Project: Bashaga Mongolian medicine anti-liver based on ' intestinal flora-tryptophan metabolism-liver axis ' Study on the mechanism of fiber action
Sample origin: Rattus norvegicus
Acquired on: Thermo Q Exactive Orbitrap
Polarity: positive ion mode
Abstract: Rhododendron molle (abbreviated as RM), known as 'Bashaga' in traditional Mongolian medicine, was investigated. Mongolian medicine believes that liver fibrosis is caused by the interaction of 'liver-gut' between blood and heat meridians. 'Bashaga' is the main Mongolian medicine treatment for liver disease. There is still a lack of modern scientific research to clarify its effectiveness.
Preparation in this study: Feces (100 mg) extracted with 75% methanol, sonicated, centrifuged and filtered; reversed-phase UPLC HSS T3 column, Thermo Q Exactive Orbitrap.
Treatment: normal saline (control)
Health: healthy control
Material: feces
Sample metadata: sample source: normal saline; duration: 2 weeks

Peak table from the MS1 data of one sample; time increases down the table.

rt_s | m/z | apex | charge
298 | 207.1747 | 2.2e5 | -
298 | 600.2862 | 1.9e5 | -
298 | 461.3629 | 1.6e5 | -
298 | 532.3693 | 1.4e5 | -
298 | 208.0397 | 1.2e5 | -
300 | 363.3008 | 1.8e6 | 1
300 | 381.3118 | 7.6e5 | 1
300 | 383.2409 | 7.5e5 | -
300 | 471.3475 | 7.0e5 | 1
300 | 433.3317 | 6.5e5 | 1
300 | 511.2847 | 5.1e5 | -
300 | 453.3362 | 4.5e5 | 1
300 | 489.3579 | 2.9e5 | -
300 | 127.0393 | 1.8e5 | -
300 | 354.2638 | 1.2e5 | -
303 | 412.2548 | 2.0e6 | -
303 | 280.2637 | 1.2e6 | -
303 | 298.2743 | 1.1e6 | -
303 | 688.3752 | 4.6e5 | 1
303 | 693.3297 | 3.2e5 | -
303 | 351.2531 | 3.1e5 | -
303 | 278.2199 | 2.3e5 | -
303 | 108.0233 | 1.5e5 | -
305 | 295.1907 | 1.9e6 | -
305 | 277.1801 | 8.2e5 | 1
305 | 192.1385 | 5.9e5 | -
305 | 272.2585 | 5.7e5 | -
305 | 184.0032 | 5.7e5 | -
305 | 307.1753 | 4.0e5 | -
305 | 195.1020 | 3.8e5 | -
305 | 412.2912 | 3.3e5 | -
305 | 327.2898 | 2.4e5 | -
305 | 225.0297 | 2.3e5 | -
305 | 545.3235 | 1.3e5 | -
307 | 324.2019 | 2.0e6 | 1
307 | 223.1330 | 1.4e6 | -
307 | 407.2794 | 1.1e6 | 1
307 | 404.3275 | 8.4e5 | -
307 | 329.1574 | 5.8e5 | -
307 | 312.2898 | 5.3e5 | -
307 | 310.2742 | 5.2e5 | -
307 | 401.2689 | 3.7e5 | -
307 | 307.2271 | 2.9e5 | -
307 | 519.3666 | 2.1e5 | -
307 | 401.2315 | 1.9e5 | -
307 | 227.1644 | 1.3e5 | -
309 | 451.3174 | 8.6e5 | -
309 | 459.2839 | 6.3e5 | -
309 | 437.3028 | 4.1e5 | -
309 | 394.2955 | 4.0e5 | -
311 | 423.3624 | 1.8e6 | 1
311 | 743.4358 | 1.7e5 | -
311 | 104.0309 | 1.6e5 | -
313 | 514.3225 | 1.4e6 | -
313 | 412.2461 | 9.1e5 | -
313 | 369.2622 | 7.1e5 | -
313 | 307.2633 | 6.0e5 | -
313 | 519.2780 | 5.9e5 | -
313 | 397.3105 | 5.2e5 | -
313 | 362.3269 | 4.6e5 | -
313 | 543.3295 | 2.2e5 | -
313 | 419.2413 | 1.8e5 | -
313 | 463.3056 | 1.7e5 | -
313 | 217.1590 | 1.5e5 | -
313 | 337.2526 | 1.4e5 | -
313 | 174.9537 | 1.4e5 | -
316 | 189.1639 | 2.1e6 | -
316 | 475.3403 | 1.9e6 | 1
316 | 147.1170 | 1.8e6 | -
316 | 426.2334 | 1.7e6 | -
316 | 207.1382 | 1.7e6 | -
316 | 118.0655 | 1.6e6 | -
316 | 215.1796 | 1.6e6 | -
316 | 447.2194 | 1.6e6 | -
316 | 167.0130 | 1.6e6 | -
316 | 195.1382 | 1.6e6 | -
316 | 133.1014 | 1.6e6 | -
316 | 258.2793 | 1.5e6 | -
316 | 203.1797 | 1.4e6 | -
316 | 235.1694 | 1.4e6 | 1
316 | 149.1327 | 1.3e6 | -
316 | 488.2457 | 1.3e6 | 1
316 | 229.1952 | 1.3e6 | -
316 | 203.1432 | 1.2e6 | -
316 | 412.2332 | 1.2e6 | 1
316 | 289.2164 | 1.2e6 | -
316 | 261.1851 | 1.1e6 | -
316 | 487.2381 | 1.0e6 | -
316 | 233.1538 | 1.0e6 | -
316 | 257.2264 | 9.6e5 | -
316 | 181.1225 | 9.5e5 | -
316 | 119.0859 | 9.4e5 | -
316 | 159.1171 | 9.2e5 | -
316 | 201.1640 | 9.1e5 | -
316 | 487.3046 | 8.6e5 | 1
316 | 441.3367 | 8.3e5 | -
316 | 297.2426 | 8.0e5 | -
316 | 455.3522 | 7.9e5 | 1
316 | 501.3197 | 7.6e5 | -
316 | 121.1016 | 7.4e5 | -
316 | 163.1482 | 7.4e5 | -
316 | 499.3037 | 7.3e5 | -
316 | 301.2158 | 6.7e5 | -
316 | 489.3209 | 6.7e5 | -
316 | 445.2949 | 6.2e5 | -
316 | 473.3628 | 6.2e5 | -
316 | 499.3404 | 6.1e5 | -
316 | 485.3254 | 6.1e5 | -
316 | 145.1013 | 5.4e5 | -
316 | 187.1483 | 5.2e5 | -
316 | 437.3420 | 5.1e5 | -
316 | 105.0704 | 4.9e5 | -
316 | 138.9955 | 4.7e5 | -
316 | 193.1226 | 4.7e5 | -
316 | 531.3663 | 4.6e5 | -
316 | 169.1224 | 4.5e5 | -
316 | 513.3556 | 4.4e5 | -
316 | 131.0857 | 4.4e5 | -
316 | 529.3506 | 4.4e5 | 1
316 | 497.3246 | 4.3e5 | -
316 | 167.1068 | 4.3e5 | -
316 | 189.1275 | 4.2e5 | -
316 | 417.3366 | 4.2e5 | -
316 | 421.2573 | 4.2e5 | -
316 | 111.9849 | 4.1e5 | -
316 | 429.2617 | 4.1e5 | -
316 | 584.3280 | 4.1e5 | -
316 | 107.0860 | 4.1e5 | -
316 | 505.3149 | 4.0e5 | -
316 | 291.2318 | 4.0e5 | -
316 | 151.1119 | 4.0e5 | -
316 | 229.1588 | 3.9e5 | -
316 | 217.1954 | 3.7e5 | -
316 | 463.2672 | 3.7e5 | -
316 | 173.1327 | 3.7e5 | -
316 | 287.2007 | 3.6e5 | -
316 | 273.2214 | 3.5e5 | -
316 | 497.2925 | 3.5e5 | -
316 | 315.2321 | 3.5e5 | -
316 | 469.2939 | 3.4e5 | -
316 | 185.1328 | 3.4e5 | -
316 | 533.3459 | 3.3e5 | -
316 | 151.0354 | 3.3e5 | -
316 | 143.9811 | 3.2e5 | -
316 | 163.1119 | 3.2e5 | -
316 | 303.2322 | 3.2e5 | -
316 | 482.3480 | 2.9e5 | -
316 | 570.3129 | 2.8e5 | -
316 | 579.3501 | 2.4e5 | -
316 | 211.1483 | 2.4e5 | -
316 | 519.3310 | 2.3e5 | -
316 | 270.2793 | 2.0e5 | -
318 | 875.4764 | 1.9e6 | 1
318 | 279.2320 | 1.6e6 | 1
318 | 281.2478 | 1.1e6 | -
318 | 344.3165 | 8.4e5 | -
318 | 125.9866 | 8.0e5 | -
318 | 319.1903 | 6.0e5 | -
318 | 357.2427 | 5.7e5 | -
318 | 430.2631 | 5.2e5 | -
318 | 593.3326 | 4.9e5 | -
318 | 487.3416 | 4.7e5 | -
318 | 517.3513 | 4.3e5 | -
318 | 547.3627 | 4.3e5 | -
318 | 485.2883 | 4.2e5 | -
318 | 459.3469 | 4.2e5 | -
318 | 431.2779 | 4.1e5 | -
318 | 205.1588 | 3.9e5 | -
318 | 679.4390 | 3.8e5 | -
318 | 263.2371 | 3.8e5 | -
318 | 581.3662 | 3.1e5 | -
318 | 263.2007 | 3.1e5 | -
318 | 545.3452 | 2.9e5 | -
318 | 531.3296 | 2.9e5 | -
318 | 513.3195 | 2.8e5 | -
318 | 464.3586 | 2.7e5 | -
318 | 153.0912 | 2.2e5 | -
318 | 527.3347 | 2.1e5 | -
318 | 489.2830 | 2.0e5 | -
318 | 407.2413 | 1.9e5 | -
318 | 213.9832 | 1.8e5 | -
318 | 407.2943 | 1.5e5 | -
320 | 617.3308 | 2.1e6 | 1
320 | 158.1542 | 1.9e6 | -
320 | 367.2459 | 1.3e6 | -
320 | 357.2608 | 1.1e6 | -
320 | 223.1695 | 6.5e5 | -
320 | 457.3681 | 5.9e5 | -
320 | 399.3264 | 5.3e5 | -
320 | 409.2570 | 5.0e5 | -
320 | 269.1747 | 5.0e5 | -
320 | 457.2955 | 4.5e5 | -
320 | 362.2900 | 3.1e5 | -
320 | 588.4265 | 2.2e5 | -
320 | 259.2059 | 1.8e5 | -
320 | 208.0396 | 1.4e5 | -
320 | 561.3401 | 1.2e5 | -
322 | 407.3271 | 1.7e6 | -
322 | 317.2478 | 1.4e6 | -
322 | 455.3160 | 1.1e6 | 1
